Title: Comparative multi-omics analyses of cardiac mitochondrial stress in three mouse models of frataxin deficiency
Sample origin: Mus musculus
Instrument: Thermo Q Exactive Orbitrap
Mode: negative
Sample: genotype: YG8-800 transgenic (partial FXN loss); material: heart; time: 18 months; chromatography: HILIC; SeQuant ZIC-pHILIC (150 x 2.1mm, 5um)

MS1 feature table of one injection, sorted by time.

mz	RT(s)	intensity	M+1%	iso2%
114.936	15	1.7e5	-	-
116.934	15	8.6e4	-	-
109.000	15	5.7e4	-	-
168.005	20	3.6e4	-	-
138.910	21	6.3e4	-	-
127.004	24	7.6e4	-	-
220.913	27	4.4e4	-	-
151.009	40	2.7e4	-	-
109.001	41	5.7e4	-	-
109.001	51	6.0e4	-	-
127.004	55	8.6e4	-	-
116.934	60	6.0e4	-	-
151.008	66	2.7e4	-	-
109.000	67	6.5e4	-	-
149.988	91	8.2e4	-	-
188.939	91	3.6e4	-	-
122.025	102	1.8e5	-	-
180.926	106	4.2e4	-	-
262.929	107	2.9e4	-	-
155.002	111	4.1e5	-	-
156.965	111	4.1e4	-	-
167.837	111	2.9e4	-	-
437.240	113	8.7e4	22	-
313.078	113	8.3e4	-	-
412.966	113	8.3e4	-	-
410.221	113	6.3e4	23	34
368.976	113	3.6e4	-	-
329.047	113	3.5e4	-	-
169.834	113	3.3e4	-	-
151.008	113	2.9e4	-	-
362.970	114	4.5e4	-	-
312.973	115	5.4e4	-	-
297.153	115	3.7e4	-	-
311.169	115	3.6e4	-	-
265.148	115	3.3e4	-	-
268.983	117	4.4e4	-	-
205.160	117	3.0e4	-	-
239.060	118	1.7e5	-	-
369.051	119	8.8e4	15	-
227.056	119	2.7e4	-	-
211.134	121	1.9e5	15	-
287.078	121	8.6e4	-	-
346.260	121	7.5e4	-	-
197.118	121	3.7e4	-	-
109.000	122	5.8e4	-	-
92.928	123	6.9e4	-	-
309.101	123	5.6e4	-	-
367.233	123	2.7e4	-	-
447.134	124	6.1e4	-	-
365.001	124	3.9e4	-	-
472.218	124	3.5e4	-	-
588.231	124	3.2e4	-	-
184.984	125	2.9e5	-	-
485.019	125	5.1e4	-	-
101.002	125	4.9e4	-	-
223.028	125	4.6e4	-	-
269.212	125	4.0e4	-	-
249.153	125	3.6e4	-	-
385.045	125	3.1e4	-	-
194.082	125	2.8e4	-	-
252.079	127	2.6e5	18	41
122.025	127	2.0e5	-	-
294.982	127	1.3e5	-	-
297.956	127	1.1e5	-	-
344.134	127	4.1e4	-	-
165.041	128	1.5e5	-	-
277.181	128	7.1e4	-	-
213.186	128	7.0e4	-	-
225.062	128	5.6e4	-	-
312.101	128	4.3e4	-	-
223.134	128	3.9e4	-	-
277.144	128	3.6e4	-	-
233.075	128	3.3e4	-	-
362.172	128	3.3e4	-	-
233.046	129	2.1e5	-	-
223.170	129	9.8e4	-	-
414.213	129	8.0e4	28	-
295.155	129	7.0e4	-	-
99.045	129	6.4e4	-	-
155.071	129	6.0e4	-	-
294.055	129	4.1e4	-	-
595.250	129	3.4e4	-	-
225.186	129	2.7e4	-	-
165.055	130	6.4e4	-	-
293.176	131	2.9e5	17	-
241.181	131	1.2e5	-	-
221.154	131	3.5e4	-	-
199.170	134	3.5e5	13	-
197.155	134	1.3e5	13	-
229.036	134	5.7e4	-	-
269.139	134	3.8e4	-	-
311.223	134	3.7e4	-	-
241.108	134	2.8e4	-	-
237.150	135	7.0e4	-	-
261.007	135	7.0e4	-	-
149.061	135	5.0e4	-	-
286.130	135	4.6e4	-	-
274.112	135	3.7e4	-	-
473.260	135	3.7e4	-	-
231.160	135	3.4e4	-	-
517.286	135	3.2e4	-	-
201.149	136	1.4e5	12	-
195.139	136	6.7e4	-	-
271.082	136	4.8e4	-	-
469.182	136	3.0e4	-	-
573.023	136	2.9e4	-	-
215.165	138	1.8e5	16	-
149.988	138	7.5e4	-	-
290.952	138	6.0e4	-	-
249.149	138	4.7e4	-	-
169.834	138	4.5e4	-	-
457.183	138	3.4e4	-	-
171.831	138	3.3e4	-	-
227.166	138	2.9e4	-	-
484.983	139	3.1e5	17	-
255.010	139	2.5e5	-	-
185.155	139	1.8e5	10	-
288.955	139	1.8e5	-	-
315.974	139	1.6e5	-	-
313.000	139	8.3e4	-	-
270.989	139	7.7e4	-	-
109.000	139	6.0e4	-	-
429.234	139	5.0e4	-	-
167.837	139	4.1e4	-	-
183.139	139	3.7e4	-	-
92.026	139	3.7e4	-	-
193.123	139	3.6e4	-	-
320.966	139	3.5e4	-	-
521.054	139	3.4e4	-	-
171.983	139	2.8e4	-	-
314.979	140	6.7e4	-	-
296.921	140	2.7e4	-	-
155.002	141	3.7e5	-	-
209.118	141	3.7e4	-	-
272.097	141	3.2e4	-	-
309.171	143	6.1e4	-	-
179.065	143	4.5e4	-	-
223.038	143	4.3e4	-	-
224.983	143	3.2e4	-	-
211.134	144	8.0e4	-	-
245.103	144	3.9e4	-	-
169.123	145	2.0e5	9	-
273.029	145	1.8e5	-	-
227.041	145	1.2e5	-	-
253.144	145	1.0e5	18	-
260.096	145	3.1e4	-	-
148.953	145	2.9e4	-	-
316.086	146	7.1e4	-	-
215.129	146	3.8e4	-	-
144.045	148	3.9e5	-	-
149.988	148	7.6e4	-	-
229.144	148	4.2e4	-	-
151.009	148	2.8e4	-	-
249.032	149	5.9e4	-	-
167.108	149	4.8e4	-	-
159.012	149	3.5e4	-	-
217.144	150	4.7e4	-	-
321.044	150	3.6e4	-	-
173.118	151	2.3e5	11	-
245.049	151	2.0e5	-	-
107.997	154	2.2e5	-	-
220.101	154	8.7e4	-	-
385.161	155	2.1e5	19	-
155.108	155	7.4e4	-	-
191.108	155	3.1e4	-	-
195.066	157	4.3e4	-	-
199.134	157	4.3e4	-	-
228.070	158	3.6e5	11	-
155.002	158	3.6e5	-	-
201.113	158	1.7e5	13	-
221.082	158	5.5e4	-	-
246.992	159	4.0e5	8	-
177.092	159	5.2e4	-	-
122.061	159	4.1e4	-	-
259.109	159	3.2e4	-	-
183.004	160	7.8e4	-	-
288.091	160	3.3e4	-	-
203.129	160	3.2e4	-	-
187.007	162	6.3e4	-	-
202.054	163	1.9e5	-	-
153.092	163	3.9e4	-	-
208.061	163	3.1e4	-	-
225.017	164	3.7e5	-	-
213.026	164	3.1e5	-	-
179.011	164	1.3e5	-	-
109.001	164	5.8e4	-	-
270.117	164	4.5e4	-	-
150.002	164	2.8e4	-	-
242.007	165	2.3e5	-	-
153.019	165	2.0e5	-	-
260.096	167	3.6e4	-	-
355.089	168	1.5e5	21	37
277.156	168	7.2e4	-	-
236.096	168	5.5e4	-	-
329.176	168	3.8e4	-	-
195.030	169	1.3e5	-	-
239.048	169	7.5e4	-	-
167.108	169	5.8e4	-	-
256.101	169	4.8e4	-	-
163.076	169	4.1e4	-	-
358.187	171	1.1e5	-	-
329.233	171	1.1e5	-	-
185.118	171	8.9e4	-	-
211.097	171	5.4e4	-	-
328.249	172	3.3e5	18	-
241.073	172	2.6e5	14	-
243.171	172	2.1e5	-	-
252.080	172	1.5e5	-	-
187.097	172	1.2e5	-	-
125.097	172	7.4e4	-	-
213.149	172	5.1e4	-	-
254.077	172	4.3e4	-	-
229.144	172	4.2e4	-	-
416.265	172	3.8e4	-	-
118.041	172	3.3e4	-	-
227.129	172	3.1e4	-	-
171.103	173	2.8e5	9	-
169.087	173	9.8e4	-	-
514.284	173	9.7e4	24	-
141.092	173	9.3e4	-	-
401.156	173	7.7e4	-	-
189.113	173	6.8e4	-	-
183.102	173	5.5e4	-	-
346.223	173	5.2e4	-	-
186.113	173	4.8e4	-	-
185.028	173	4.8e4	-	-
199.097	173	4.2e4	-	-
213.113	173	3.8e4	-	-
245.139	173	3.5e4	-	-
225.113	173	2.8e4	-	-
145.087	174	3.3e5	-	-
175.097	174	1.8e5	-	-
122.072	174	1.5e5	-	-
187.134	174	1.1e5	-	-
321.210	174	1.0e5	-	-
390.250	174	8.2e4	-	-
127.076	174	7.3e4	-	-
263.140	174	4.2e4	-	-
261.128	174	4.2e4	-	-
153.103	174	4.0e4	-	-
331.191	174	3.0e4	-	-
305.173	174	2.9e4	-	-
228.160	176	9.0e4	-	-
199.061	176	5.1e4	-	-
134.895	177	3.4e5	-	-
207.012	177	1.8e5	10	-
194.906	177	1.3e5	-	-
136.892	177	1.0e5	-	-
145.077	177	2.8e4	-	-
118.918	178	1.2e5	-	-
114.936	178	1.1e5	-	-
289.024	178	8.1e4	-	-
149.988	178	7.7e4	-	-
232.065	178	6.1e4	-	-
100.961	178	5.7e4	-	-
264.980	178	5.7e4	-	-
109.000	178	5.2e4	-	-
117.929	178	4.2e4	-	-
135.895	178	3.7e4	-	-
116.928	181	3.5e5	-	-
181.009	181	1.8e5	-	-
332.059	181	6.7e4	-	-
334.056	181	2.8e4	-	-
356.103	182	2.3e5	-	-
168.005	182	1.5e5	-	-
230.997	182	1.2e5	-	-
296.082	182	7.4e4	-	-
158.939	182	2.9e4	-	-
229.156	184	5.3e4	-	-
150.042	185	3.3e4	-	-
211.010	186	2.8e4	-	-
112.981	188	1.8e5	-	-
112.979	188	5.8e4	-	-
193.083	188	4.9e4	-	-
165.055	188	3.8e4	-	-
357.107	189	3.2e4	-	-
213.964	189	3.0e4	-	-
226.978	190	3.8e5	6	-
194.988	190	2.6e5	-	-
172.991	190	2.1e5	11	82
152.978	190	8.2e4	-	-
172.941	190	4.9e4	-	-
234.981	190	3.7e4	-	-
197.963	191	2.8e5	-	-
248.960	191	2.4e5	-	-
170.944	191	1.3e5	-	-
101.981	191	4.4e4	-	-
112.990	193	2.4e5	-	-
112.989	193	1.6e5	-	-
103.976	193	2.9e4	-	-
112.954	194	8.1e4	-	-
112.992	194	4.3e4	-	-
112.972	194	3.3e4	-	-
172.098	195	3.3e4	-	-
155.002	201	3.2e5	-	-
109.000	201	5.4e4	-	-
121.041	202	3.8e5	7	-
181.062	202	8.1e4	-	-
209.990	203	2.4e5	7	10
270.942	203	3.9e4	-	-
156.017	203	3.3e4	-	-
118.904	204	3.2e5	-	-
164.891	204	5.3e4	-	-
98.967	204	5.1e4	-	-
222.897	204	3.5e4	-	-
167.837	204	2.9e4	-	-
116.907	206	3.2e5	-	-
160.897	206	1.8e5	-	-
162.894	206	1.7e5	-	-
150.992	206	1.3e5	-	-
120.901	206	9.7e4	-	-
202.029	206	8.0e4	-	-
224.894	206	3.7e4	-	-
216.037	207	5.1e4	-	-
93.001	207	3.2e4	-	-
109.001	208	4.9e4	-	-
300.182	208	4.6e4	-	-
277.059	210	3.4e5	11	29
125.036	210	1.2e5	-	-
199.007	210	3.5e4	-	-
241.083	214	2.7e5	11	-
301.104	215	1.7e5	14	-
304.078	215	7.7e4	-	-
119.037	216	5.1e4	-	-
174.023	216	4.5e4	-	-
149.061	218	5.9e4	-	-
165.078	218	3.4e4	-	-
180.034	219	1.6e5	8	-
109.001	222	5.2e4	-	-
183.926	223	9.6e4	-	-
220.887	223	6.1e4	-	-
222.884	223	3.2e4	-	-
185.924	223	3.1e4	-	-
175.072	229	1.3e5	-	-
211.072	229	3.2e4	-	-
235.093	229	3.1e4	-	-
188.986	230	2.4e5	-	-
202.108	230	3.1e4	-	-
151.009	230	2.8e4	-	-
122.025	231	1.7e5	7	-
308.100	233	3.3e4	-	-
248.079	237	3.9e4	-	-
94.925	243	4.0e4	-	-
159.066	246	9.1e4	-	-
173.118	246	2.8e4	-	-
135.045	248	2.3e5	-	-
149.990	249	8.4e4	-	-
109.001	249	5.3e4	-	-
262.929	250	2.7e4	-	-
155.002	252	3.4e5	-	-
159.030	257	6.8e4	-	-
92.928	260	6.7e4	-	-
165.056	260	5.5e4	-	-
119.947	263	2.2e5	-	-
222.937	264	6.0e4	-	-
101.061	268	3.1e5	5	-
205.867	268	1.0e5	-	-
167.837	268	7.5e4	-	-
121.944	268	7.3e4	-	-
148.906	268	4.7e4	-	-
171.832	268	4.7e4	-	-
147.947	269	1.9e5	-	-
125.900	269	1.7e5	-	-
203.869	269	1.1e5	-	-
146.908	269	1.0e5	-	-
169.834	269	9.3e4	-	-
149.945	269	9.1e4	-	-
212.835	269	8.3e4	-	-
214.833	269	7.7e4	-	-
127.897	269	5.5e4	-	-
103.957	269	4.8e4	-	-
158.871	269	4.6e4	-	-
160.868	269	3.5e4	-	-
223.798	269	3.1e4	-	-
132.868	271	3.7e4	-	-
155.002	272	3.2e5	-	-
122.072	273	7.2e4	-	-
172.098	275	4.8e4	-	-
290.063	276	1.5e5	12	-
485.178	276	3.8e4	-	-
287.088	277	2.0e5	12	-
149.988	277	7.1e4	-	-
179.035	281	7.9e4	-	-
261.134	281	7.3e4	-	-
193.023	281	3.0e4	-	-
195.997	283	2.7e4	-	-
210.044	284	4.7e4	-	-
168.979	284	2.7e4	-	-
147.066	290	3.6e4	-	-
125.900	290	3.0e4	-	-
203.092	294	5.0e4	-	-
122.025	295	1.7e5	-	-
155.002	296	3.1e5	-	-
192.067	296	6.2e4	-	-
194.049	296	5.0e4	-	-
315.106	301	3.1e4	-	-
122.025	302	1.6e5	-	-
109.000	302	4.6e4	-	-
131.071	303	1.7e5	7	-
192.991	305	3.2e4	-	-
